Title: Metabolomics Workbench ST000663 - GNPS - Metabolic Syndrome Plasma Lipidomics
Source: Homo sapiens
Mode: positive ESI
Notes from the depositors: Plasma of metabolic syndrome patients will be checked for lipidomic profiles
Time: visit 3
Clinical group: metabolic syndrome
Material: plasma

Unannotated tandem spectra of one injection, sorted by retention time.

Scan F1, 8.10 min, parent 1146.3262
1146.3201 / 100%, 355.0695 / 14%
371.1023 / 12%, 429.0876 / 11%
1111.2892 / 8%, 445.1188 / 8%
503.1070 / 4%, 341.0157 / 2%
281.0497 / 2%, 1111.2491 / 2%
519.1331 / 2%, 835.6712 / 1%
299.0630 / 1%, 369.1165 / 1%

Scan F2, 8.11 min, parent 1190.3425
1190.3481 / 100%, 577.5709 / 25%
576.5667 / 18%, 595.5795 / 18%
594.5921 / 8%, 578.5914 / 8%
879.6600 / 5%, 59.0641 / 3%
594.5642 / 3%, 445.1178 / 3%
339.2877 / 2%, 569.4672 / 2%
798.6643 / 2%, 475.4225 / 2%

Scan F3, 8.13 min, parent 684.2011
684.1985 / 100%, 429.0872 / 34%
341.0175 / 23%, 355.0702 / 15%
221.0842 / 7%, 281.0504 / 4%
359.0304 / 4%, 400.9833 / 4%
266.9988 / 3%, 207.0316 / 3%
295.1046 / 2%, 147.0655 / 2%
225.0430 / 1%, 73.0486 / 1%

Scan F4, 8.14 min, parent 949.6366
949.6307 / 100%, 219.1733 / 44%
876.5453 / 26%, 255.1372 / 16%
820.4913 / 15%, 932.6056 / 15%
311.1993 / 13%, 764.4222 / 9%
199.0752 / 4%, 367.2606 / 3%
889.6227 / 3%, 658.3815 / 3%
708.3602 / 2%, 714.4440 / 2%

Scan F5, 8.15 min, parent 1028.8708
603.5311 / 100%, 638.5673 / 94%
391.2830 / 81%, 339.2879 / 24%
149.0232 / 10%, 621.5457 / 9%
279.1586 / 6%, 341.3040 / 5%
337.2727 / 4%, 167.0337 / 4%
408.3089 / 3%, 261.1471 / 3%

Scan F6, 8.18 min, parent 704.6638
704.6613 / 100%, 184.0739 / 46%
59.0609 / 6%, 71.0887 / 5%
59.0691 / 3%, 185.0781 / 3%

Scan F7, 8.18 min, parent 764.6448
491.3693 / 100%, 579.5272 / 98%
467.3727 / 63%, 575.4996 / 53%
579.5562 / 36%, 711.6053 / 21%
361.2835 / 11%, 340.2907 / 11%
184.0711 / 11%, 575.5162 / 10%
102.1280 / 4%

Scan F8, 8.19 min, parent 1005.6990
1005.7103 / 100%, 932.6307 / 83%
932.5907 / 80%, 311.2009 / 70%
255.1445 / 54%, 988.7607 / 44%
585.5249 / 44%, 876.5334 / 36%
876.5602 / 36%, 219.1767 / 32%
632.6222 / 25%, 820.4825 / 23%
367.2647 / 15%, 308.2930 / 14%

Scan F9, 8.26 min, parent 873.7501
815.6963 / 100%, 184.0727 / 19%
873.7484 / 12%

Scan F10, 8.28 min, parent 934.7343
876.6856 / 100%, 934.7327 / 16%
816.7007 / 15%, 184.0725 / 11%

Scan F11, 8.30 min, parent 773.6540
773.6469 / 100%, 632.6293 / 98%
614.6189 / 34%, 755.6411 / 17%
264.2677 / 6%, 184.0736 / 6%
392.3917 / 5%, 712.5895 / 4%

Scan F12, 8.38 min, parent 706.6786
689.5733 / 100%, 184.0718 / 88%
59.0631 / 65%, 391.2895 / 59%
647.5291 / 54%, 648.5386 / 43%
369.3529 / 41%, 404.3079 / 34%
661.6274 / 33%, 591.5260 / 31%
334.2800 / 23%, 591.5586 / 21%
339.2896 / 16%, 500.3952 / 9%
